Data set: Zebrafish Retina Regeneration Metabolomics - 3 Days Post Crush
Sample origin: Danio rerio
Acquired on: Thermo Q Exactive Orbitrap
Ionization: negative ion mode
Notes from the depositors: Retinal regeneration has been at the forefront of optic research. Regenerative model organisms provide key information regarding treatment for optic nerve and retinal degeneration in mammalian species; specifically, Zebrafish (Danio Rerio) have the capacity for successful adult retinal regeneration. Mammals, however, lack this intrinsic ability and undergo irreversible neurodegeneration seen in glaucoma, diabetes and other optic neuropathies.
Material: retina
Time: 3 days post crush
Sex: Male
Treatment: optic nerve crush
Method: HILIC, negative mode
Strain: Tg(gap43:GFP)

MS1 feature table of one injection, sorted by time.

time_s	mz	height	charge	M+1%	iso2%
207	83.024	1.2e5	-	-	-
207	178.062	1.0e5	-	-	-
207	236.004	9.4e4	-	-	-
207	266.947	7.9e4	-	-	-
207	258.025	7.6e4	-	-	-
208	152.023	1.3e6	1	6	-
208	208.985	9.4e5	1	5	37
208	236.043	7.4e5	1	8	-
208	325.042	6.5e5	1	9	-
208	303.060	6.3e5	-	-	-
208	157.036	6.2e5	-	-	-
208	214.022	5.3e5	-	-	-
208	268.963	4.8e5	-	-	-
208	187.003	4.2e5	-	-	-
208	290.945	2.6e5	-	-	-
208	233.029	2.5e5	-	-	-
208	222.044	1.8e5	-	-	-
208	189.000	1.4e5	-	-	-
208	248.925	1.2e5	-	-	-
208	176.884	1.2e5	-	-	-
208	380.008	8.6e4	-	-	-
209	193.072	9.0e5	1	9	-
209	108.019	3.2e5	-	-	-
209	247.015	1.6e5	-	-	-
209	249.004	1.4e5	-	-	-
209	342.089	1.3e5	-	-	-
210	878.501	5.1e5	1	62	20
210	98.024	4.8e5	-	-	-
210	99.925	3.4e5	-	-	-
210	239.078	3.1e5	-	-	-
210	261.025	8.5e4	-	-	-
210	151.019	7.1e4	-	-	-
211	289.980	2.9e5	-	-	-
211	162.933	1.3e5	-	-	-
211	188.093	1.0e5	-	-	-
211	293.067	6.7e4	-	-	-
211	226.031	6.7e4	-	-	-
212	134.864	7.0e5	-	-	-
212	330.052	7.0e5	-	-	-
212	292.998	2.4e5	-	-	-
212	311.141	1.7e5	-	-	-
213	134.864	7.4e5	-	-	-
213	180.052	4.9e5	-	-	-
213	285.889	9.7e4	-	-	-
213	213.017	6.6e4	-	-	-
214	115.076	6.7e5	-	-	-
214	277.944	4.2e5	-	-	-
214	235.977	1.9e5	-	-	-
214	176.038	1.8e5	-	-	-
214	179.017	1.2e5	-	-	-
214	317.936	1.2e5	-	-	-
214	233.925	7.2e4	-	-	-
215	390.105	7.3e4	-	-	-
215	127.076	6.6e4	-	-	-
215	237.974	6.5e4	-	-	-
216	524.280	8.5e5	1	33	-
216	101.023	4.8e5	-	-	-
216	169.011	1.3e5	-	-	-
216	258.865	7.5e4	-	-	-
217	195.906	8.7e5	1	12	-
217	217.854	6.0e5	-	-	-
217	294.832	3.7e5	1	24	-
217	119.016	3.4e5	-	-	-
217	192.911	3.3e5	-	-	-
217	214.859	3.0e5	-	-	-
217	91.029	2.6e5	-	-	-
217	104.024	2.3e5	-	-	-
217	236.953	1.8e5	-	-	-
217	171.832	1.5e5	-	-	-
217	196.904	1.3e5	-	-	-
217	110.035	9.0e4	-	-	-
218	316.891	8.6e5	1	22	-
218	144.967	1.6e5	-	-	-
218	338.796	7.3e4	-	-	-
218	112.922	6.6e4	-	-	-
219	179.038	3.0e5	-	-	-
219	127.000	1.9e5	-	-	-
219	156.912	1.6e5	-	-	-
220	411.109	1.1e6	1	19	30
220	435.153	6.7e5	1	22	-
220	255.089	5.9e5	1	13	-
220	375.132	5.6e5	-	-	-
220	493.068	1.6e5	-	-	-
222	169.833	3.7e5	-	-	-
222	185.154	2.6e5	-	-	-
222	196.902	1.4e5	-	-	-
223	277.156	5.7e5	1	18	-
223	265.944	5.6e5	-	-	-
223	167.836	4.2e5	-	-	-
223	239.913	3.9e5	-	-	-
223	235.974	3.9e5	-	-	-
223	226.084	2.6e5	-	-	-
223	213.880	1.3e5	-	-	-
223	218.852	1.3e5	-	-	-
223	168.041	1.2e5	-	-	-
223	286.105	1.1e5	-	-	-
223	305.936	1.0e5	-	-	-
223	250.996	7.1e4	-	-	-
223	242.080	6.9e4	-	-	-
224	234.976	4.3e5	-	-	-
224	130.956	4.1e5	-	-	-
224	223.977	3.8e5	-	-	-
224	142.924	3.5e5	-	-	-
224	79.956	1.3e5	-	-	-
224	180.956	1.3e5	-	-	-
224	167.017	1.3e5	-	-	-
224	355.026	1.3e5	-	-	-
224	158.082	1.3e5	-	-	-
224	174.947	1.1e5	-	-	-
224	262.061	1.1e5	-	-	-
224	225.974	1.1e5	-	-	-
224	118.969	1.0e5	-	-	-
224	205.943	7.5e4	-	-	-
224	192.052	7.3e4	-	-	-
225	237.917	5.8e5	-	-	-
225	138.987	5.3e5	-	-	-
225	232.925	5.0e5	-	-	-
225	136.107	4.6e5	-	-	-
225	310.903	3.5e5	-	-	-
225	203.946	2.7e5	-	-	-
225	315.894	1.9e5	-	-	-
225	336.899	1.7e5	1	23	-
225	292.892	1.5e5	-	-	-
225	276.932	1.4e5	-	-	-
225	217.003	1.4e5	-	-	-
225	236.919	1.4e5	-	-	-
225	137.990	1.3e5	-	-	-
225	168.836	1.0e5	-	-	-
225	171.830	9.2e4	-	-	-
225	141.928	8.4e4	-	-	-
225	224.004	8.4e4	-	-	-
225	248.021	7.9e4	-	-	-
225	311.902	7.3e4	-	-	-
225	120.034	7.2e4	-	-	-
225	182.955	7.2e4	-	-	-
225	314.929	6.6e4	-	-	-
226	204.942	6.5e5	-	-	-
226	160.938	4.1e5	1	15	98
226	105.016	3.1e5	-	-	-
226	330.920	2.7e5	-	-	-
226	236.972	1.8e5	-	-	-
226	157.944	1.5e5	-	-	-
226	258.922	1.3e5	-	-	-
226	104.020	1.2e5	-	-	-
226	292.947	1.2e5	-	-	-
226	340.797	9.3e4	-	-	-
226	271.941	8.9e4	-	-	-
226	238.916	7.3e4	-	-	-
227	121.030	3.3e5	-	-	-
227	155.874	1.5e5	-	-	-
228	602.304	7.3e5	1	35	27
228	140.993	1.0e5	-	-	-
228	660.263	9.5e4	-	-	-
229	235.059	6.6e5	-	-	-
229	119.946	2.2e5	-	-	-
229	255.823	1.3e5	-	-	-
229	200.961	1.2e5	-	-	-
229	257.820	1.2e5	-	-	-
229	154.928	9.9e4	-	-	-
229	208.845	6.9e4	-	-	-
230	130.956	1.1e6	-	-	-
230	153.868	5.4e5	-	-	-
230	556.319	4.9e5	-	-	-
230	150.886	4.0e5	-	-	-
230	152.883	3.6e5	-	-	-
230	155.865	3.6e5	-	-	-
230	283.069	3.3e5	-	-	-
230	441.082	2.7e5	-	-	-
230	150.889	2.2e5	-	-	-
230	169.833	2.1e5	-	-	-
230	320.063	1.9e5	-	-	-
230	580.452	1.8e5	-	-	-
230	154.880	1.4e5	-	-	-
230	197.808	1.3e5	-	-	-
230	236.988	1.1e5	-	-	-
230	210.842	9.8e4	-	-	-
230	154.868	8.3e4	-	-	-
230	152.939	8.1e4	-	-	-
230	250.084	7.3e4	-	-	-
230	119.985	6.9e4	-	-	-
230	111.030	6.9e4	-	-	-
231	164.837	8.7e5	-	-	-
231	96.969	7.1e5	-	-	-
231	132.945	5.4e5	-	-	-
231	132.954	4.2e5	-	-	-
231	108.901	2.8e5	-	-	-
231	96.921	2.5e5	-	-	-
231	302.067	2.4e5	-	-	-
231	196.895	2.0e5	-	-	-
231	110.898	1.9e5	-	-	-
231	218.036	1.8e5	-	-	-
231	123.901	1.5e5	-	-	-
231	168.043	1.3e5	-	-	-
231	146.045	8.6e4	-	-	-
232	137.891	8.8e5	-	-	-
232	293.115	8.8e4	-	-	-
232	219.078	6.9e4	-	-	-
233	136.861	2.5e5	-	-	-
233	138.859	1.0e5	-	-	-
234	134.865	9.1e5	-	-	-
